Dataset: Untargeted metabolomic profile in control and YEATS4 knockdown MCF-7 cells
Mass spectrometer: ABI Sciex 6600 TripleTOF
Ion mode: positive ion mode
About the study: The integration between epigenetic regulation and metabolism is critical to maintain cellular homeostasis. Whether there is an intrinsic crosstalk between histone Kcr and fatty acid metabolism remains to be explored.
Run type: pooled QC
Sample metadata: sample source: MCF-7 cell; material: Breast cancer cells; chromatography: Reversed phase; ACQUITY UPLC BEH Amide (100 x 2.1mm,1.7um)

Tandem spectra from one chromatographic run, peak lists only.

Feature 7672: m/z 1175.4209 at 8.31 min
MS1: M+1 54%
834.4482 ... 7
834.6107 ... 5
1175.4260 ... 1000

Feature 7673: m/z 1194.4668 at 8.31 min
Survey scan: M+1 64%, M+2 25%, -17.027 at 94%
222.0947 ... 210
384.1657 ... 284
487.1846 ... 344
546.2214 ... 384
870.3442 ... 146
1014.3980 ... 153
1032.4172 ... 387
1175.4404 ... 384
1176.4380 ... 521
1194.4768 ... 1000

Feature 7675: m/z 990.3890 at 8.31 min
137.0532 ... 103
163.0656 ... 157
230.0696 ... 103
245.8190 ... 103
325.1269 ... 1000
487.1853 ... 941
649.2490 ... 520
811.3297 ... 157
892.7480 ... 206
973.3878 ... 157

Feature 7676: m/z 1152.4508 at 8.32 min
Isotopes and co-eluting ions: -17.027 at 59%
210.2623 ... 121
261.1578 ... 121
325.1269 ... 347
407.0316 ... 121
487.1946 ... 1000
541.4504 ... 121
649.2526 ... 665
811.3137 ... 711
973.3615 ... 416
1135.4402 ... 306

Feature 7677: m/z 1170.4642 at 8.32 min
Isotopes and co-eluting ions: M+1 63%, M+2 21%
325.1244 ... 614
487.1853 ... 1000
649.2490 ... 834
811.3057 ... 854
829.3138 ... 217
973.3834 ... 638
991.3903 ... 154
1135.4355 ... 224
1153.4495 ... 302
1170.4653 ... 206

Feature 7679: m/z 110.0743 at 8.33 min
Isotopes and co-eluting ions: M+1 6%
43.0421 ... 81
54.0346 ... 54
56.0510 ... 1000
66.0357 ... 334
69.0453 ... 46
81.0459 ... 208
82.0549 ... 396
83.0611 ... 840
93.0480 ... 512
110.0753 ... 110

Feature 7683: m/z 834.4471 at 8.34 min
60.0845 ... 22
67.0560 ... 34
70.0697 ... 45
72.0803 ... 22
84.0850 ... 403
86.0983 ... 56
184.0782 ... 34
355.0884 ... 34
745.4224 ... 34
834.4576 ... 1000

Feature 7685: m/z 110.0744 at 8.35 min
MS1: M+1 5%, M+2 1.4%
42.0339 ... 52
54.0356 ... 85
56.0510 ... 1000
66.0357 ... 341
69.0477 ... 51
81.0459 ... 250
82.0549 ... 443
83.0624 ... 748
93.0480 ... 544
110.0724 ... 97

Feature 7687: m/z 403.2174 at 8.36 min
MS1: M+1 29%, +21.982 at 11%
72.0827 ... 190
129.0205 ... 143
136.0645 ... 143
187.1165 ... 238
258.1932 ... 1000
288.1481 ... 190
305.0328 ... 238
332.1404 ... 551
349.1783 ... 190
403.2212 ... 347

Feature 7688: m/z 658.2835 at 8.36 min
46.9863 ... 41
61.9938 ... 41
70.0673 ... 62
87.0646 ... 41
138.0619 ... 82
168.0708 ... 258
186.0798 ... 62
204.0947 ... 1000
366.1527 ... 223
658.2823 ... 103

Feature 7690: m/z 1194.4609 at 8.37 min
125.9012 ... 167
174.7849 ... 167
175.0097 ... 167
317.1884 ... 262
546.2285 ... 262
708.2825 ... 428
1032.3911 ... 428
1176.4584 ... 619
1177.0465 ... 262
1194.4584 ... 1000

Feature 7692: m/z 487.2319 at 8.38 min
85.0310 ... 146
128.0773 ... 200
145.0981 ... 137
163.1122 ... 1000
205.1241 ... 114
289.1534 ... 111
307.1671 ... 125
325.1775 ... 114
367.2024 ... 67
487.2318 ... 216

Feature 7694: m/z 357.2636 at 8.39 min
70.0639 ... 144
72.0827 ... 259
84.0837 ... 300
124.0803 ... 96
142.0870 ... 78
170.0865 ... 62
229.1645 ... 157
242.1509 ... 62
298.1893 ... 62
357.2659 ... 1000

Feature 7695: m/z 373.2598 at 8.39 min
70.0662 ... 128
88.0786 ... 128
100.0775 ... 274
123.0570 ... 518
136.0645 ... 128
218.0069 ... 171
228.1742 ... 244
245.1628 ... 171
343.2504 ... 348
373.2623 ... 1000

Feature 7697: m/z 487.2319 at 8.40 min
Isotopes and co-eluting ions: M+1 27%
85.0310 ... 187
128.0757 ... 217
145.0997 ... 180
163.1122 ... 1000
205.1241 ... 133
289.1510 ... 111
307.1646 ... 116
325.1724 ... 107
367.1781 ... 82
487.2317 ... 164

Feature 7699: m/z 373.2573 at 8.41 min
58.0657 ... 288
70.0674 ... 400
84.0837 ... 312
88.0773 ... 544
100.0789 ... 712
123.0601 ... 616
157.1002 ... 272
158.0846 ... 296
245.1562 ... 344
343.2477 ... 1000

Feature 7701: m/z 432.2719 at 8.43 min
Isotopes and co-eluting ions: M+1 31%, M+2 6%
84.0812 ... 49
89.0600 ... 44
129.1084 ... 154
133.0893 ... 38
158.0970 ... 38
175.1252 ... 224
286.2001 ... 59
414.2567 ... 57
415.2585 ... 95
432.2744 ... 1000

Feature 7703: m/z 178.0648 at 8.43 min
56.9648 ... 200
64.9257 ... 200
68.0528 ... 200
71.0733 ... 200
78.0379 ... 200
79.9854 ... 200
88.0272 ... 400
114.0579 ... 400
118.9236 ... 1000
136.9381 ... 600

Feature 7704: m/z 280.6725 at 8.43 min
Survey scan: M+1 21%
57.0709 ... 333
60.0475 ... 667
70.0615 ... 333
72.0803 ... 667
84.0812 ... 1000
88.0219 ... 333
89.0388 ... 333
100.0537 ... 333
129.1068 ... 667
149.0264 ... 1000

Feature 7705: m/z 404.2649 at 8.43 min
44.9870 ... 104
97.0278 ... 207
112.0526 ... 1000
129.1052 ... 207
148.9715 ... 104
155.0443 ... 104
246.1144 ... 207
258.1889 ... 311
259.1970 ... 207
333.1479 ... 207

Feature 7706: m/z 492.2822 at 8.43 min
112.0541 ... 1000
142.1440 ... 1000
143.1276 ... 1000
184.0839 ... 1000
233.8152 ... 1000
280.1390 ... 1000
300.1267 ... 1000
301.0843 ... 1000
333.1351 ... 1000
357.1836 ... 1000

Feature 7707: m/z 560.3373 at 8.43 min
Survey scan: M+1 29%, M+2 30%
47.0133 ... 172
68.9963 ... 172
92.0583 ... 172
105.1149 ... 172
115.0898 ... 344
253.1844 ... 344
348.0895 ... 344
444.9656 ... 344
479.7937 ... 344
560.3406 ... 1000

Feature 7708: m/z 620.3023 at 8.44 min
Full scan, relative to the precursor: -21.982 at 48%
129.0717 ... 200
134.9586 ... 200
150.0386 ... 200
179.0243 ... 200
184.0858 ... 200
240.0299 ... 200
288.9313 ... 400
301.9555 ... 400
575.3468 ... 400
620.3014 ... 1000

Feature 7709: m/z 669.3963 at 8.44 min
124.9601 ... 500
126.0243 ... 500
126.9696 ... 500
136.0629 ... 500
141.1004 ... 500
159.0882 ... 500
168.9192 ... 500
341.1032 ... 1000
493.6588 ... 1000
620.2874 ... 1000

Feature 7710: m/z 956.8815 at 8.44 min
86.0983 ... 1000
170.1067 ... 500
184.0801 ... 500
206.7880 ... 500
209.9690 ... 500
217.8741 ... 500
218.2207 ... 500
234.9254 ... 500
774.6968 ... 1000
951.2327 ... 1000

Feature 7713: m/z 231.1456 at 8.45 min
43.0200 ... 199
56.0499 ... 199
56.9584 ... 99
57.0708 ... 99
60.0452 ... 404
67.0548 ... 149
70.0650 ... 489
84.0811 ... 1000
196.9702 ... 248
214.0017 ... 199

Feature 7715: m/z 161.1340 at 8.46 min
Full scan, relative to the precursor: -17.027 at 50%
42.0339 ... 20
55.0558 ... 14
56.0509 ... 34
67.0548 ... 41
70.0673 ... 29
72.0826 ... 624
84.0837 ... 1000
98.0993 ... 47

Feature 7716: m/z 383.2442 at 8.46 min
70.0697 ... 416
72.0826 ... 416
84.0811 ... 1000
123.0631 ... 273
168.9135 ... 273
182.0908 ... 545
183.0916 ... 416
191.0839 ... 273
240.9253 ... 273
383.2436 ... 545

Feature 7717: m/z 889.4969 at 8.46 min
170.8074 ... 1000
221.7870 ... 1000
265.8501 ... 1000
317.1182 ... 1000
365.9159 ... 1000
592.5570 ... 1000
791.8602 ... 1000
800.0477 ... 1000
818.6548 ... 1000
819.9984 ... 1000

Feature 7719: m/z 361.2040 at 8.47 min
59.9940 ... 400
75.0306 ... 400
85.0800 ... 1000
86.0981 ... 400
104.1099 ... 600
119.1563 ... 400
156.1518 ... 600
164.9351 ... 800
240.9249 ... 1000
361.2018 ... 600

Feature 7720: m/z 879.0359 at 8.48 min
70.0648 ... 1000
94.1231 ... 1000
153.9974 ... 1000
167.8318 ... 1000
235.9662 ... 1000
274.7239 ... 1000
294.1302 ... 1000
373.6660 ... 1000
478.1714 ... 1000
511.8036 ... 1000

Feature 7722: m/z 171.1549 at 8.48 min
69.0545 ... 134
70.0695 ... 179
81.0444 ... 101
83.0660 ... 440
84.0668 ... 585
96.0706 ... 134
97.0732 ... 294
110.0824 ... 134
124.0893 ... 134
125.0917 ... 1000

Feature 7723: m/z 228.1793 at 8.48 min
43.0199 ... 200
44.0510 ... 200
44.9369 ... 200
55.0547 ... 400
70.0672 ... 1000
79.0553 ... 400
95.0622 ... 800
98.0602 ... 400
98.9851 ... 400
156.1448 ... 400

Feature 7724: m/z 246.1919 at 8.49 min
58.0656 ... 230
60.0822 ... 65
82.0686 ... 48
84.0822 ... 109
85.0541 ... 42
100.0787 ... 1000
117.1050 ... 791
118.0880 ... 63
128.0722 ... 33
169.1032 ... 26

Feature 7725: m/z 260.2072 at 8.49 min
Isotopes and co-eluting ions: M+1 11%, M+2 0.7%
58.0656 ... 45
72.0443 ... 46
84.0835 ... 903
98.9767 ... 379
100.0773 ... 1000
114.0711 ... 20
117.1065 ... 211
144.1074 ... 429
171.1508 ... 68
246.1887 ... 39

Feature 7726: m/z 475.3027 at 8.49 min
84.0874 ... 1000
98.9823 ... 1000
100.0773 ... 1000
144.1074 ... 1000
146.0676 ... 333
149.8300 ... 333
154.8304 ... 333
155.0771 ... 333
235.2436 ... 667
377.0941 ... 667

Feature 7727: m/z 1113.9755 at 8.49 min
204.0923 ... 1000
206.9047 ... 500
253.9356 ... 500
261.7888 ... 500
363.7115 ... 500
366.1734 ... 1000
367.1449 ... 500
644.6432 ... 1000
658.2664 ... 1000
857.2950 ... 1000

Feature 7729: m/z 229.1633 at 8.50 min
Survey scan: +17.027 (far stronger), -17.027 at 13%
43.0199 ... 353
44.0464 ... 177
46.0669 ... 177
56.0519 ... 177
57.0697 ... 177
58.0667 ... 353
58.9190 ... 177
70.0672 ... 706
183.1523 ... 1000
212.0754 ... 353

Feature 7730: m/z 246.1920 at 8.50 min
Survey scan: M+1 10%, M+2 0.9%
58.0667 ... 220
60.0822 ... 68
82.0661 ... 45
84.0823 ... 119
100.0787 ... 1000
117.1050 ... 712
118.0895 ... 64
128.0754 ... 31
169.1052 ... 31
246.1888 ... 128

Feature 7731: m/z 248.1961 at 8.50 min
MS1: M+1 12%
58.0656 ... 159
60.0833 ... 64
84.0823 ... 260
100.0773 ... 920
101.0822 ... 174
102.0822 ... 86
117.1066 ... 1000
128.0722 ... 86
246.1910 ... 261
248.1973 ... 86

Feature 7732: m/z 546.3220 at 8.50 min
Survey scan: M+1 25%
138.0352 ... 250
141.0617 ... 250
147.1142 ... 250
184.0759 ... 500
313.9474 ... 500
343.1950 ... 500
408.2054 ... 500
418.2240 ... 500
443.7914 ... 500
529.2846 ... 1000

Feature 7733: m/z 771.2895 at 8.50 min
70.0661 ... 667
107.9168 ... 667
187.1412 ... 667
229.8539 ... 667
489.7902 ... 667
503.2240 ... 667
529.2652 ... 667
537.1900 ... 667
546.3129 ... 667
673.1077 ... 1000

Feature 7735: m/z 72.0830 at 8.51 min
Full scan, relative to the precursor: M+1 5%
40.2313 ... 333
41.7446 ... 333
42.0320 ... 333
43.0310 ... 286
44.4858 ... 333
44.9576 ... 286
54.9192 ... 286
56.0508 ... 333
57.0623 ... 333
72.0825 ... 1000

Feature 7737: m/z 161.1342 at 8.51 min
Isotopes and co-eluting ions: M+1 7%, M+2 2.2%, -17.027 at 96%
42.0338 ... 11
55.0557 ... 13
72.0825 ... 1000
84.0823 ... 707

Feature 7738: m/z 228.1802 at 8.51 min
55.0620 ... 93
70.0708 ... 47
72.0813 ... 1000
81.0748 ... 47
82.0560 ... 47
84.0823 ... 705
86.0094 ... 47
87.0619 ... 47
130.1610 ... 93
184.0854 ... 93

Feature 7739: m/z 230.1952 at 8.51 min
67.0570 ... 206
70.0684 ... 309
72.0825 ... 206
82.0636 ... 309
84.0823 ... 1000
85.0917 ... 206
98.0992 ... 206
117.0685 ... 206
133.1035 ... 206
142.0934 ... 613

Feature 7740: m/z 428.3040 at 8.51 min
70.0672 ... 16
97.0276 ... 33
136.0659 ... 1000
137.0661 ... 16
171.1564 ... 16
172.1580 ... 16
232.0879 ... 25
250.1050 ... 16
348.0835 ... 123
428.3000 ... 137

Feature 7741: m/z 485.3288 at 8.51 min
84.0849 ... 87
122.0719 ... 44
136.0675 ... 174
339.2594 ... 87
348.0782 ... 87
352.2544 ... 87
364.0146 ... 87
426.2491 ... 87
476.7590 ... 87
485.3341 ... 1000

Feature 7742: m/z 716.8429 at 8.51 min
56.0508 ... 496
70.0649 ... 496
72.0861 ... 331
84.0488 ... 331
86.1007 ... 1000
104.0569 ... 662
120.0817 ... 331
129.1129 ... 496
129.8869 ... 331
485.3186 ... 496

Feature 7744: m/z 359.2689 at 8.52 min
70.0649 ... 250
72.0814 ... 250
112.0166 ... 250
127.9880 ... 250
142.0918 ... 500
152.0730 ... 500
160.8564 ... 250
166.8031 ... 250
184.0854 ... 1000
185.0859 ... 500

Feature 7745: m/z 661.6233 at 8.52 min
70.0696 ... 667
72.0802 ... 667
86.0981 ... 1000
102.0610 ... 667
104.0569 ... 667
129.1065 ... 1000
149.0741 ... 667
187.1470 ... 667
201.1278 ... 667
243.1421 ... 667

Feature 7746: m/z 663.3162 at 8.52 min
56.0551 ... 333
57.9276 ... 333
61.0117 ... 333
72.0790 ... 667
84.0475 ... 333
86.0981 ... 1000
102.0567 ... 333
104.0540 ... 667
187.1470 ... 667
244.1358 ... 667

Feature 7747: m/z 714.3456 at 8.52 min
70.0661 ... 1000
72.0814 ... 871
86.0981 ... 858
102.0567 ... 843
104.0540 ... 660
129.1065 ... 396
157.1034 ... 528
229.1258 ... 528
260.1181 ... 660
653.9794 ... 528

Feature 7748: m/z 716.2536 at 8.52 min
70.0661 ... 500
72.0826 ... 500
102.0581 ... 500
104.0555 ... 1000
110.0766 ... 500
136.0757 ... 500
149.0810 ... 500
183.1542 ... 500
229.1279 ... 500
260.1204 ... 750

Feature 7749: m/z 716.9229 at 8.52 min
70.0672 ... 667
86.0981 ... 1000
102.0595 ... 667
104.0555 ... 667
129.1049 ... 1000
149.0861 ... 667
260.1045 ... 667
261.1118 ... 667
373.2181 ... 667
607.7218 ... 667

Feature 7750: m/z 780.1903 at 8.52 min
70.0649 ... 1000
72.0873 ... 500
84.0849 ... 500
91.0550 ... 500
102.0567 ... 500
104.0540 ... 500
119.0521 ... 500
215.1482 ... 750
260.1113 ... 750
716.6729 ... 750

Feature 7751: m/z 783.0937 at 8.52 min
86.0981 ... 667
104.0569 ... 667
488.9105 ... 667
716.9400 ... 667
726.7685 ... 667
727.0906 ... 667
727.3369 ... 667
778.2000 ... 667
779.7375 ... 667
780.2242 ... 1000

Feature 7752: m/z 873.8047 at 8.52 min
70.0696 ... 667
256.7271 ... 667
324.9843 ... 667
591.9066 ... 667
700.0025 ... 667
783.2812 ... 1000
783.4622 ... 667
783.6432 ... 667
822.0996 ... 667
822.2326 ... 667

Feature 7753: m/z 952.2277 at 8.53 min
300.8715 ... 666
779.8278 ... 666
783.1003 ... 666
783.3678 ... 1000
851.9094 ... 666
933.9805 ... 666
949.5236 ... 666
949.7228 ... 1000
949.8311 ... 666

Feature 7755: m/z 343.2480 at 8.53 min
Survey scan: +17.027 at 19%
70.0672 ... 500
84.0823 ... 1000
86.0929 ... 500
128.0770 ... 1000
156.0711 ... 1000
179.0897 ... 500
185.9818 ... 500
209.0552 ... 500
215.1626 ... 500
240.2319 ... 1000

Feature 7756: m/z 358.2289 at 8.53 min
70.0672 ... 82
71.0743 ... 66
72.0814 ... 192
84.0836 ... 296
127.0421 ... 82
142.0884 ... 153
184.0778 ... 1000
229.1598 ... 155
230.1715 ... 82
243.1640 ... 124

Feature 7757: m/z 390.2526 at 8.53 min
72.0826 ... 400
125.0824 ... 400
129.0586 ... 400
184.0816 ... 1000
190.1253 ... 400
230.1608 ... 400
258.9544 ... 400
284.1324 ... 400
302.1478 ... 600
358.2673 ... 1000

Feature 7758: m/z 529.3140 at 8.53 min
58.0571 ... 1000
87.0566 ... 500
128.9150 ... 500
129.1097 ... 500
133.0598 ... 500
141.1084 ... 500
152.0435 ... 500
155.0615 ... 500
298.1475 ... 1000
383.0012 ... 1000

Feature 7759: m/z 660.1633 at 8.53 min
56.0487 ... 310
70.0684 ... 620
72.0814 ... 1000
84.0449 ... 775
85.0866 ... 310
86.0994 ... 465
102.0581 ... 620
104.0569 ... 310
129.1097 ... 465
260.1136 ... 465

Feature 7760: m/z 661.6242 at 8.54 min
55.0526 ... 667
56.0477 ... 667
70.0672 ... 667
72.0814 ... 1000
84.0488 ... 667
85.0490 ... 667
86.1007 ... 1000
101.0752 ... 667
104.0555 ... 1000
129.1065 ... 1000

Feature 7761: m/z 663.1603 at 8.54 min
56.0508 ... 333
70.0661 ... 1000
72.9202 ... 333
84.0462 ... 667
86.0981 ... 333
87.1038 ... 667
104.0555 ... 667
129.1081 ... 1000
229.1322 ... 667
520.2993 ... 667

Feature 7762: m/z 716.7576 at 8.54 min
70.0661 ... 667
84.0849 ... 667
86.0955 ... 1000
102.0581 ... 667
104.0583 ... 1000
129.1033 ... 667
149.0741 ... 667
222.1344 ... 667
260.1158 ... 1000
374.1989 ... 667

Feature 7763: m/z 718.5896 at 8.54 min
70.0696 ... 1000
84.0849 ... 1000
86.1020 ... 1000
104.0569 ... 1000
129.9494 ... 500
138.0881 ... 500
162.8087 ... 500
431.1843 ... 1000
481.6630 ... 1000
664.7297 ... 1000

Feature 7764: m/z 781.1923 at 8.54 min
70.0637 ... 667
72.0826 ... 667
129.1065 ... 1000
184.0778 ... 333
229.1279 ... 667
340.1635 ... 667
716.5149 ... 667
716.9325 ... 667
718.3292 ... 667
718.5967 ... 667

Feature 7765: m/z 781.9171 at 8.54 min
86.0955 ... 1000
87.0579 ... 666
104.0512 ... 666
197.1081 ... 666
261.1209 ... 666
313.2307 ... 666
686.0880 ... 666
711.1680 ... 666
780.1143 ... 666
781.9210 ... 1000

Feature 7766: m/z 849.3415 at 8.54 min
70.0661 ... 667
115.8628 ... 333
166.7958 ... 333
175.1248 ... 333
229.1258 ... 667
781.7206 ... 1000
781.8267 ... 667
782.0035 ... 667
782.2000 ... 667
782.3455 ... 667

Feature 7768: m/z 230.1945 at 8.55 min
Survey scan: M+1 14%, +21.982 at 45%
46.0650 ... 68
60.0495 ... 68
64.0858 ... 68
82.0713 ... 136
84.0849 ... 664
98.1034 ... 205
100.0759 ... 205
142.0951 ... 1000
218.2016 ... 136
220.9859 ... 136

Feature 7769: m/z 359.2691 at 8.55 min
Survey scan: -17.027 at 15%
70.0649 ... 215
72.0802 ... 215
124.0800 ... 215
125.0038 ... 215
127.8974 ... 215
142.0935 ... 215
143.0920 ... 215
184.0759 ... 431
185.0860 ... 323
359.2736 ... 1000

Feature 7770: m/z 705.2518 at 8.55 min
55.9856 ... 333
63.0148 ... 333
70.0649 ... 667
72.0861 ... 667
86.1020 ... 333
101.9148 ... 333
102.0596 ... 1000
110.0014 ... 333
114.0622 ... 333
187.1893 ... 333

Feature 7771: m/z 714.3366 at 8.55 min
70.0661 ... 471
72.0814 ... 796
84.0462 ... 338
86.1007 ... 338
102.0596 ... 436
104.0540 ... 516
129.1065 ... 400
149.0827 ... 270
260.1136 ... 1000
373.2073 ... 338

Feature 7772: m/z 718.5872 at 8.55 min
72.0826 ... 1000
84.0475 ... 667
187.1508 ... 333
205.1016 ... 333
211.0942 ... 333
217.0592 ... 333
260.1159 ... 667
492.3098 ... 667
522.9441 ... 667
699.5899 ... 667

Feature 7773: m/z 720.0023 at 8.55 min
70.0708 ... 500
72.0814 ... 500
77.9397 ... 500
84.0810 ... 500
95.9233 ... 500
104.0626 ... 500
136.0840 ... 500
142.0097 ... 500
516.6736 ... 1000
700.7725 ... 1000

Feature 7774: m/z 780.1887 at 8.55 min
70.0672 ... 1000
72.0826 ... 1000
84.0849 ... 1000
86.0994 ... 667
102.0553 ... 1000
104.0569 ... 1000
129.1129 ... 667
143.1256 ... 667
201.1358 ... 1000
726.8671 ... 1000

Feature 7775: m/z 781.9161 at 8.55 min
56.0509 ... 667
72.0861 ... 667
84.0449 ... 667
104.0540 ... 1000
120.0817 ... 667
129.1049 ... 667
243.0851 ... 667
260.1181 ... 1000
518.6273 ... 667
700.1067 ... 667

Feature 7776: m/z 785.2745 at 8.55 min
44.9774 ... 250
82.1107 ... 250
84.0449 ... 250
91.8897 ... 250
113.0423 ... 250
204.2531 ... 250
210.2497 ... 250
780.3617 ... 500
781.7324 ... 1000
782.0154 ... 500

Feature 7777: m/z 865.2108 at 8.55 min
41.9837 ... 1000
195.7904 ... 500
201.0362 ... 500
240.8248 ... 500
311.7650 ... 500
314.3087 ... 500
486.8339 ... 1000
781.6460 ... 1000
781.8267 ... 1000
855.9177 ... 1000

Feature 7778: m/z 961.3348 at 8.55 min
192.8518 ... 333
195.8356 ... 333
214.0920 ... 333
231.2367 ... 333
282.2759 ... 333
435.1535 ... 667
781.9211 ... 1000
865.1978 ... 667
865.4500 ... 667
902.2361 ... 667

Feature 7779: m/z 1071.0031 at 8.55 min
229.1662 ... 500
295.2740 ... 500
302.1478 ... 500
302.7001 ... 500
312.6838 ... 500
781.9211 ... 1000
785.3713 ... 1000
865.2185 ... 1000
996.0090 ... 1000
1071.0137 ... 1000

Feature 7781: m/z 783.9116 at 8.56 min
70.0684 ... 191
84.0501 ... 191
86.0994 ... 318
104.0555 ... 409
129.1145 ... 127
140.9883 ... 127
142.0683 ... 127
149.0775 ... 127
224.1476 ... 191
783.9147 ... 1000

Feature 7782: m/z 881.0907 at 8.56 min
102.0567 ... 241
147.1176 ... 241
154.9512 ... 241
164.7999 ... 241
184.0816 ... 241
187.1489 ... 241
195.0340 ... 241
215.1461 ... 241
783.8321 ... 1000
881.0818 ... 483

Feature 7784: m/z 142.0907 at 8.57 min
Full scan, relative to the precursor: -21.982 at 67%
42.0347 ... 333
43.9243 ... 333
44.0510 ... 1000
47.0266 ... 333
50.9546 ... 333
66.9396 ... 1000
69.0475 ... 667
70.0672 ... 667
82.0674 ... 667
95.0293 ... 667

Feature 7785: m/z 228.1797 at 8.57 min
44.9718 ... 333
46.0678 ... 333
48.0255 ... 333
49.9663 ... 333
70.0707 ... 667
85.8818 ... 667
95.0622 ... 1000
106.8813 ... 667
146.0762 ... 667
157.1016 ... 667

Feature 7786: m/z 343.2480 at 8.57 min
58.0645 ... 188
70.0684 ... 150
84.0823 ... 304
100.0759 ... 519
128.0722 ... 368
156.0728 ... 150
172.9444 ... 113
215.1522 ... 150
240.2384 ... 150
343.2470 ... 1000

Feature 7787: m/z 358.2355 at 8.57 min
70.0672 ... 172
72.0825 ... 182
73.0871 ... 48
84.0823 ... 161
142.0917 ... 194
143.0953 ... 94
175.1284 ... 73
184.0777 ... 1000
229.1597 ... 101
230.1671 ... 173

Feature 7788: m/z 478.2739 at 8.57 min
61.0897 ... 500
70.0649 ... 500
124.8765 ... 500
125.0776 ... 500
127.9768 ... 250
129.0554 ... 250
184.0854 ... 750
214.0714 ... 500
358.2752 ... 1000
467.0143 ... 500

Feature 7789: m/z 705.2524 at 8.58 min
67.9391 ... 667
70.0707 ... 667
72.0861 ... 667
86.0994 ... 667
135.9511 ... 667
189.8830 ... 667
197.1317 ... 667
215.1564 ... 667
238.7855 ... 1000
260.1203 ... 667

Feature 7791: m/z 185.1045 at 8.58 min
45.0340 ... 177
58.0667 ... 243
61.0864 ... 145
70.0672 ... 143
72.0778 ... 290
84.0835 ... 141
87.1012 ... 1000
98.9879 ... 692
125.0022 ... 662
126.0051 ... 466

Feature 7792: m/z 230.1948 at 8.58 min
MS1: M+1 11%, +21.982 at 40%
69.0732 ... 70
72.0861 ... 70
82.0661 ... 455
84.0835 ... 826
98.0992 ... 428
98.9879 ... 70
100.0773 ... 94
125.0022 ... 70
142.0917 ... 1000
144.1057 ... 70

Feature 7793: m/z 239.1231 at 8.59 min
57.0708 ... 187
59.0496 ... 124
81.0698 ... 124
84.0823 ... 124
91.0590 ... 124
96.0830 ... 124
98.9767 ... 1000
110.1002 ... 124
117.0062 ... 124
193.1153 ... 187

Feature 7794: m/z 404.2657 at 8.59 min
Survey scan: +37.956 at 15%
41.9072 ... 165
72.0825 ... 165
75.0927 ... 165
112.0508 ... 1000
258.1882 ... 165
259.2054 ... 247
268.1369 ... 165
280.1406 ... 165
387.2372 ... 412
404.2596 ... 247

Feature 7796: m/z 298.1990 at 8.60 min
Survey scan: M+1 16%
133.0842 ... 57
136.9346 ... 86
148.0960 ... 86
165.0959 ... 114
166.1069 ... 143
178.1038 ... 323
193.1174 ... 1000
194.0951 ... 86
195.1322 ... 114
239.1224 ... 700

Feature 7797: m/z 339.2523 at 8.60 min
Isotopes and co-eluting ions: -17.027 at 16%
46.0679 ... 171
69.0709 ... 171
71.0625 ... 171
84.0836 ... 171
86.1008 ... 171
89.9947 ... 171
105.8509 ... 343
184.0798 ... 1000
193.1154 ... 857
239.1224 ... 686

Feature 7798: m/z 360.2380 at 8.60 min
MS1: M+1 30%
43.9364 ... 333
50.9195 ... 667
72.0826 ... 1000
88.0389 ... 667
129.1385 ... 667
186.0873 ... 1000
239.1093 ... 667
253.1347 ... 667
272.1331 ... 1000
343.2108 ... 1000

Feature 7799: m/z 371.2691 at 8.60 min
57.0719 ... 105
70.0661 ... 105
71.0862 ... 157
72.0838 ... 105
73.0499 ... 105
84.0836 ... 210
85.0879 ... 105
111.0519 ... 157
129.0571 ... 542
371.2715 ... 1000

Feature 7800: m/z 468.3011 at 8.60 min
126.9725 ... 250
127.0913 ... 250
136.0676 ... 1000
139.1687 ... 250
147.1364 ... 250
149.0484 ... 250
184.0798 ... 500
348.0810 ... 500
371.2552 ... 500
468.3033 ... 500
